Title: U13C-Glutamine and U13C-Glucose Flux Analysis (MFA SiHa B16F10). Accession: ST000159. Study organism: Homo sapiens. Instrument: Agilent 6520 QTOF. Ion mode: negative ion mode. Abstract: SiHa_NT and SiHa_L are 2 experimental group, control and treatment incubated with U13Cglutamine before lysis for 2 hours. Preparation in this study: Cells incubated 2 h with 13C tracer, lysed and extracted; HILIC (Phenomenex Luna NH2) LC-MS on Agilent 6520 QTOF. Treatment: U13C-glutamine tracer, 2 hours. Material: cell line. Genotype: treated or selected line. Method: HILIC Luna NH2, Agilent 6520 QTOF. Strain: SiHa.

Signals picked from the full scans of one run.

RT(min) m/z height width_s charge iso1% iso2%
24.29 348.863 1.3e3 11 - - -
24.31 760.767 3.1e3 263 - - -
24.31 350.859 2.1e3 77 - - -
24.31 683.789 2.0e3 179 - - -
24.31 478.837 1.9e3 118 - - -
24.31 233.043 1.5e3 11 - - -
24.31 356.847 1.1e3 11 - - -
24.32 208.073 1.0e3 10 - - -
24.34 942.716 1.1e3 214 - - -
24.34 865.738 9.3e2 191 - - -
24.36 196.995 1.2e3 13 - - -
24.36 576.823 1.1e3 31 - - -
24.37 561.817 1.4e3 35 - - -
24.39 330.899 1.4e3 39 - - -
24.39 408.829 1.1e3 7 - - -
24.42 674.783 1.0e3 15 - - -
24.44 492.797 1.1e3 15 - - -
24.46 348.858 1.5e3 62 - - -
24.46 264.008 1.3e3 42 - - -
24.46 434.968 1.2e3 7 - - -
24.47 459.830 1.5e3 142 - - -
24.47 177.037 1.4e3 44 - - -
24.47 233.043 1.4e3 8 - - -
24.47 690.763 1.0e3 54 - - -
24.49 195.032 1.3e3 18 - - -
24.49 733.769 1.3e3 139 - - -
24.51 356.995 1.6e3 24 1 40 -
24.51 198.956 1.2e3 35 - - -
24.51 275.108 1.1e3 21 - - -
24.52 604.813 1.2e3 60 1 37 -
24.54 312.984 1.7e3 23 1 22 -
24.56 177.040 1.2e3 14 - - -
24.56 392.851 1.1e3 26 - - -
24.56 778.772 1.1e3 73 - - -
24.57 330.848 1.7e3 88 - - -
24.57 598.819 1.5e3 81 - - -
24.57 264.011 1.2e3 8 - - -
24.59 839.743 1.1e3 120 - - -
24.62 332.879 1.4e3 21 - - -
24.64 254.906 2.6e3 58 - - -
24.64 150.941 1.2e3 19 - - -
24.64 582.811 9.7e2 124 - - -
24.66 561.810 1.4e3 7 - - -
24.66 175.956 1.2e3 24 - - -
24.69 595.802 2.0e3 37 - - -
24.71 177.037 1.3e3 10 - - -
24.72 442.870 2.9e3 150 - - -
24.72 382.903 9.5e2 58 - - -
24.74 516.799 1.7e3 10 - - -
24.74 312.981 1.5e3 5 1 34 -
24.74 264.007 1.3e3 34 - - -
24.74 786.758 1.1e3 43 - - -
24.74 562.824 9.9e2 19 - - -
24.77 320.887 1.4e3 29 - - -
24.77 698.760 1.1e3 69 - - -
24.77 422.865 9.6e2 31 - - -
24.79 478.837 1.9e3 90 - - -
24.81 640.782 2.0e3 267 - - -
24.81 330.998 1.1e3 39 - - -
24.82 254.956 1.7e3 37 - - -
24.82 491.802 1.5e3 32 - - -
24.84 332.884 2.2e3 8 - - -
24.84 699.795 1.7e3 249 - - -
24.84 330.898 1.4e3 15 - - -
24.84 177.039 1.3e3 26 - - -
24.84 381.905 1.2e3 138 - - -
24.84 674.792 1.2e3 40 - - -
24.86 195.909 1.9e3 36 - - -
24.86 538.801 1.2e3 16 - - -
24.86 293.043 1.0e3 6 - - -
24.86 576.819 1.0e3 38 - - -
24.87 356.995 1.5e3 73 - - -
24.87 544.846 1.5e3 90 - - -
24.87 362.895 1.1e3 28 - - -
24.87 428.835 1.0e3 26 - - -
24.87 356.849 9.5e2 38 - - -
24.89 555.811 1.0e3 17 - - -
24.91 516.815 1.7e3 18 - - -
24.91 176.974 1.2e3 7 - - -
24.91 659.789 1.1e3 152 - - -
24.91 320.884 1.0e3 10 - - -
24.91 654.753 9.6e2 23 - - -
24.91 296.882 9.5e2 31 - - -
24.92 452.824 1.3e3 22 - - -
24.94 684.788 1.5e3 192 1 31 -
24.94 648.810 1.0e3 103 - - -
24.96 285.047 1.7e3 52 - - -
24.97 314.883 2.0e3 34 - - -
24.97 195.031 1.5e3 30 - - -
24.97 175.957 1.1e3 13 - - -
24.97 422.861 1.1e3 59 - - -
25.01 512.795 1.1e3 33 - - -
25.02 314.878 2.2e3 20 - - -
25.02 691.975 2.1e3 4 - - -
25.02 1030.016 1.8e3 5 - - -
25.04 193.056 1.2e3 7 - - -
25.04 641.787 9.8e2 6 - - -
25.07 196.991 1.1e3 28 - - -
25.09 285.097 1.3e3 43 - - -
25.09 408.826 1.2e3 26 - - -
25.12 340.895 1.4e3 59 - - -
25.14 374.854 1.9e3 50 - - -
25.16 275.883 1.9e3 5 - - -
25.16 332.887 1.7e3 10 - - -
25.16 654.757 1.1e3 23 - - -
25.17 270.931 1.5e3 7 - - -
25.17 392.851 1.3e3 36 - - -
25.19 538.806 1.2e3 81 - - -
25.19 438.886 1.2e3 14 - - -
25.21 254.907 2.6e3 37 - - -
25.21 176.928 2.5e3 11 - - -
25.21 176.894 2.2e3 11 - - -
25.21 276.929 1.5e3 23 - - -
25.22 150.939 1.3e3 33 - - -
25.22 265.006 9.7e2 20 - - -
25.24 285.100 1.1e3 17 - - -
25.26 838.744 1.7e3 259 - - -
25.26 308.079 1.2e3 37 - - -
25.26 114.929 9.8e2 14 - - -
25.27 253.021 1.9e3 83 - - -
25.27 551.814 1.8e3 68 - - -
25.27 175.958 9.9e2 10 - - -
25.27 376.855 9.3e2 17 - - -
25.29 195.033 1.4e3 21 - - -
25.31 560.806 2.8e3 275 - - -
25.31 150.942 1.1e3 9 - - -
25.31 373.866 1.0e3 39 - - -
25.34 434.971 1.3e3 124 - - -
25.34 598.825 1.2e3 12 - - -
25.34 285.095 1.1e3 18 - - -
25.36 595.804 1.9e3 9 - - -
25.36 392.853 1.5e3 68 - - -
25.36 561.813 1.5e3 42 - - -
25.36 116.932 1.4e3 11 - - -
25.36 175.956 1.2e3 9 - - -
25.36 778.772 9.4e2 51 - - -
25.37 332.881 1.6e3 42 - - -
25.37 340.895 1.6e3 95 - - -
25.37 837.744 1.1e3 46 - - -
25.39 168.966 1.2e3 11 - - -
25.39 674.789 1.1e3 40 - - -
25.39 604.808 1.0e3 10 - - -
25.41 551.816 1.6e3 11 - - -
25.41 562.820 9.7e2 8 - - -
25.42 400.862 1.8e3 117 - - -
25.42 417.878 9.6e2 8 - - -
25.44 348.861 1.1e3 7 - - -
25.44 198.957 1.0e3 11 - - -
25.46 452.825 1.4e3 21 - - -
25.46 726.787 1.3e3 174 - - -
25.46 114.927 1.1e3 82 - - -
25.47 350.909 1.5e3 83 - - -
25.47 701.797 1.2e3 20 - - -
25.47 198.954 1.1e3 111 - - -
25.49 176.929 2.5e3 21 - - -
25.49 296.881 9.5e2 11 - - -
25.51 254.956 1.5e3 55 - - -
25.51 270.932 1.3e3 8 - - -
25.51 508.815 9.3e2 8 - - -
25.52 555.811 1.2e3 13 - - -
25.52 345.016 9.6e2 31 - - -
25.54 491.802 1.7e3 45 - - -
25.54 296.885 1.2e3 7 - - -
25.56 273.883 1.5e3 21 - - -
25.56 176.976 1.2e3 6 - - -
25.57 717.759 1.1e3 75 1 73 -
25.59 314.880 2.5e3 25 - - -
25.59 804.768 1.1e3 162 1 58 -
25.62 452.819 1.3e3 20 - - -
25.64 348.858 1.2e3 21 - - -
25.64 196.993 1.1e3 12 - - -
25.64 438.885 9.7e2 26 - - -
25.67 657.792 2.8e3 270 - - -
25.67 265.004 9.8e2 28 - - -
25.69 295.890 1.6e3 162 - - -
25.69 276.928 1.5e3 44 - - -
25.69 157.946 1.0e3 16 - - -
25.69 296.880 1.0e3 10 - - -
25.71 233.043 1.6e3 9 - - -
25.71 562.827 9.3e2 16 - - -
25.74 516.811 2.0e3 27 - - -
25.74 576.820 1.1e3 66 - - -
25.76 374.852 2.0e3 8 - - -
25.76 812.747 1.3e3 233 1 70 -
25.77 285.098 1.3e3 11 - - -
25.77 736.767 1.2e3 169 - - -
25.79 295.887 1.5e3 8 - - -
25.79 698.765 9.8e2 23 - - -
25.81 212.913 1.3e3 19 - - -
25.81 195.937 1.1e3 11 - - -
25.81 176.980 1.1e3 12 - - -
25.84 436.969 2.4e3 133 - - -
25.84 332.885 1.7e3 16 - - -
25.84 177.041 1.2e3 10 - - -
25.86 314.879 2.4e3 41 - - -
25.87 330.849 1.6e3 29 - - -
25.87 561.811 1.3e3 84 - - -
25.87 150.937 1.1e3 19 - - -
25.87 702.796 1.0e3 59 - - -
25.89 168.963 1.6e3 49 - - -
